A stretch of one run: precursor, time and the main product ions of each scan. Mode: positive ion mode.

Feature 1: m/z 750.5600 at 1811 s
(168.185, 0.27);
(283.263, 0.76);
(295.114, 0.27);
(525.446, 0.26);
(626.581, 0.47);
(651.092, 0.25);
(675.619, 0.27);
(689.529, 0.31);
(730.885, 0.28);
(732.763, 1.00)

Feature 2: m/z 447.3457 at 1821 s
(100.101, 0.09);
(141.124, 0.94);
(142.181, 0.52);
(289.145, 0.75);
(290.138, 1.00);
(307.160, 0.23);
(308.186, 0.33);
(388.238, 0.09);
(430.339, 0.27);
(431.226, 0.26)

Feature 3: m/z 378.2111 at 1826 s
(97.114, 0.17);
(113.081, 0.13);
(115.045, 0.11);
(123.151, 0.11);
(195.039, 0.10);
(290.339, 0.08);
(318.282, 0.22);
(319.312, 0.27);
(360.107, 1.00);
(361.270, 0.46)

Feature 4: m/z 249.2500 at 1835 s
(118.158, 0.28);
(132.133, 1.00);
(189.065, 0.03);
(207.171, 0.02);
(231.166, 0.11)

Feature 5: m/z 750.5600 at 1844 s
(102.127, 0.63);
(115.075, 0.40);
(255.232, 0.43);
(283.262, 1.00);
(358.811, 0.42);
(399.305, 0.41);
(473.532, 0.43);
(586.449, 0.51);
(597.323, 0.47);
(732.749, 0.89)

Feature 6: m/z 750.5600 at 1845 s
(620.442, 0.14);
(665.186, 0.55);
(689.527, 0.30);
(690.543, 0.48);
(692.305, 0.29);
(714.494, 0.41);
(715.527, 0.24);
(732.140, 0.58);
(732.907, 1.00);
(733.626, 0.25)

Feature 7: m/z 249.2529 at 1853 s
(118.141, 0.29);
(132.126, 1.00);
(203.186, 0.03);
(231.162, 0.10)

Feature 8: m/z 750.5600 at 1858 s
(213.245, 0.34);
(269.243, 0.40);
(283.262, 1.00);
(338.340, 0.40);
(364.351, 0.41);
(481.814, 0.41);
(584.834, 0.36);
(686.722, 0.34);
(690.536, 0.39);
(732.763, 0.95)

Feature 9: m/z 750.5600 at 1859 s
(620.365, 0.17);
(665.309, 0.28);
(676.705, 0.15);
(689.761, 0.40);
(690.623, 0.42);
(692.635, 0.31);
(714.461, 0.19);
(731.871, 0.29);
(732.742, 1.00);
(733.664, 0.40)

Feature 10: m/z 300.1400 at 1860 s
(199.098, 0.33);
(200.098, 0.27);
(240.203, 0.26);
(241.170, 0.12);
(254.227, 0.24);
(256.293, 0.11);
(258.211, 0.11);
(281.237, 0.13);
(282.227, 0.92);
(283.257, 1.00)

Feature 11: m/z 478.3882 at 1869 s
(418.199, 0.21);
(419.313, 0.26);
(420.198, 0.27);
(421.177, 0.19);
(442.039, 0.13);
(443.207, 0.21);
(459.417, 0.20);
(460.365, 0.75);
(461.282, 0.69);
(478.382, 1.00)

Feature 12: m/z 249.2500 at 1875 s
(118.132, 0.30);
(132.125, 1.00);
(191.179, 0.02);
(203.204, 0.02);
(231.131, 0.13)

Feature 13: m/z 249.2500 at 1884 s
(118.131, 0.29);
(132.127, 1.00);
(203.126, 0.02);
(207.163, 0.02);
(231.122, 0.11)

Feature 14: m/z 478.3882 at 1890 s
(393.219, 0.15);
(418.328, 0.25);
(419.267, 0.25);
(420.222, 0.22);
(421.134, 0.16);
(443.339, 0.18);
(459.474, 0.26);
(460.425, 0.75);
(461.291, 0.72);
(478.395, 1.00)

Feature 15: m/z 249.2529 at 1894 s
(118.128, 0.28);
(132.141, 1.00);
(189.182, 0.02);
(207.032, 0.02);
(231.153, 0.10)

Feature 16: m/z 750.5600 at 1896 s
(94.013, 0.31);
(102.127, 0.43);
(109.101, 0.40);
(173.815, 0.32);
(211.791, 0.31);
(255.228, 0.45);
(283.262, 1.00);
(374.322, 0.37);
(381.164, 0.38);
(732.761, 0.91)

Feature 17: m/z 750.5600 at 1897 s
(620.639, 0.15);
(665.228, 0.32);
(689.684, 0.29);
(690.633, 0.35);
(692.530, 0.23);
(714.487, 0.14);
(715.404, 0.20);
(731.848, 0.29);
(732.775, 1.00);
(733.705, 0.32)

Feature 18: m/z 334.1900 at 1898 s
(97.108, 0.11);
(113.111, 0.12);
(137.154, 0.11);
(171.142, 0.14);
(215.040, 0.36);
(274.182, 0.27);
(276.094, 0.14);
(298.212, 0.12);
(316.261, 1.00);
(317.150, 0.63)

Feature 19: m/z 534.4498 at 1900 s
(449.121, 0.09);
(474.378, 0.24);
(475.397, 0.10);
(476.324, 0.13);
(498.288, 0.10);
(499.277, 0.14);
(516.469, 0.66);
(517.318, 0.75);
(525.318, 0.15);
(534.454, 1.00)

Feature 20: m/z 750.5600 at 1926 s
(95.085, 0.49);
(136.914, 0.33);
(283.265, 0.61);
(306.171, 0.34);
(311.291, 0.33);
(312.777, 0.36);
(462.518, 0.34);
(626.371, 0.34);
(676.403, 0.37);
(732.756, 1.00)

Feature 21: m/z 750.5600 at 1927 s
(620.546, 0.20);
(665.189, 0.30);
(674.418, 0.16);
(689.817, 0.54);
(690.605, 0.38);
(692.648, 0.24);
(731.760, 0.45);
(732.702, 1.00);
(733.617, 0.46);
(741.637, 0.16)

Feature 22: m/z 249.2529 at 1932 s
(118.126, 0.29);
(132.154, 1.00);
(189.023, 0.02);
(207.207, 0.02);
(231.158, 0.10)

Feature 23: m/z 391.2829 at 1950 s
(113.087, 0.32);
(149.010, 1.00);
(150.026, 0.47);
(166.992, 0.23);
(279.262, 0.42);
(280.203, 0.68);
(332.121, 0.13);
(373.345, 0.13);
(374.274, 0.37);
(375.194, 0.25)

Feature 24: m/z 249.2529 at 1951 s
(118.132, 0.29);
(132.105, 1.00);
(189.122, 0.02);
(231.128, 0.11)

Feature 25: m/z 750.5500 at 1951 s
(125.968, 0.39);
(269.243, 0.45);
(283.263, 1.00);
(311.297, 0.40);
(415.231, 0.33);
(582.388, 0.32);
(689.527, 0.39);
(690.525, 0.45);
(732.763, 0.96);
(746.587, 0.31)

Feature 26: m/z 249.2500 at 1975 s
(118.135, 1.00);
(161.152, 0.05);
(189.058, 0.06);
(191.107, 0.09);
(193.156, 0.03);
(203.159, 0.08);
(204.982, 0.04);
(207.077, 0.05);
(221.257, 0.06);
(231.170, 0.34)

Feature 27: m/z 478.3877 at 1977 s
(393.096, 0.22);
(418.373, 0.35);
(419.252, 0.35);
(420.264, 0.19);
(421.235, 0.16);
(442.303, 0.14);
(443.260, 0.20);
(459.513, 0.31);
(460.335, 0.88);
(461.258, 1.00)

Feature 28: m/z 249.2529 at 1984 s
(118.130, 0.31);
(132.176, 1.00);
(189.205, 0.02);
(231.233, 0.10)

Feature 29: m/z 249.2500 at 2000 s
(118.091, 0.29);
(132.120, 1.00);
(189.153, 0.02);
(203.147, 0.03);
(207.132, 0.02);
(231.160, 0.11)

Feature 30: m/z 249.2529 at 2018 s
(118.106, 0.28);
(132.130, 1.00);
(189.072, 0.02);
(231.116, 0.11)

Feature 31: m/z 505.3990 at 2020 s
(417.424, 0.22);
(443.356, 0.15);
(445.147, 0.64);
(447.292, 0.28);
(459.329, 0.15);
(461.355, 0.18);
(469.352, 0.22);
(486.692, 0.20);
(487.392, 1.00);
(488.294, 0.34)

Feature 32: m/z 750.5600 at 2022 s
(94.127, 0.27);
(102.084, 0.27);
(269.250, 0.41);
(283.261, 0.92);
(302.841, 0.31);
(585.951, 0.32);
(613.299, 0.27);
(615.508, 0.31);
(689.540, 0.58);
(732.761, 1.00)

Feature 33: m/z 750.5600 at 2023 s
(665.254, 0.20);
(676.412, 0.17);
(689.602, 0.28);
(690.498, 0.41);
(692.356, 0.22);
(706.525, 0.17);
(714.797, 0.14);
(731.859, 0.33);
(732.753, 1.00);
(733.624, 0.22)

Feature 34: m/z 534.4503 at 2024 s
(449.018, 0.18);
(474.309, 0.33);
(475.248, 0.16);
(476.176, 0.16);
(498.551, 0.14);
(499.315, 0.25);
(515.853, 0.20);
(516.495, 0.76);
(517.299, 1.00);
(525.513, 0.37)

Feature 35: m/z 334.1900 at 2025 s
(97.064, 0.06);
(99.043, 0.09);
(104.992, 0.39);
(123.080, 0.09);
(169.087, 0.04);
(215.127, 0.64);
(274.180, 0.07);
(316.185, 0.08);
(316.228, 0.05);
(334.195, 1.00)

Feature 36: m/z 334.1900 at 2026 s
(113.123, 0.18);
(149.131, 0.13);
(168.909, 0.14);
(215.104, 0.43);
(274.108, 0.22);
(276.083, 0.20);
(290.250, 0.16);
(292.168, 0.13);
(316.176, 1.00);
(317.112, 0.42)

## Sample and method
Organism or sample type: Homo sapiens
Instrument: LTQ Velos ETD
Study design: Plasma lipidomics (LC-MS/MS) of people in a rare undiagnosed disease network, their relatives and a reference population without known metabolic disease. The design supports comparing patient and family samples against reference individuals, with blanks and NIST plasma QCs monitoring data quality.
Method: LC-MS/MS lipidomics positive mode
Clinical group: reference population, no known metabolic disease
Material: blood plasma
Dataset: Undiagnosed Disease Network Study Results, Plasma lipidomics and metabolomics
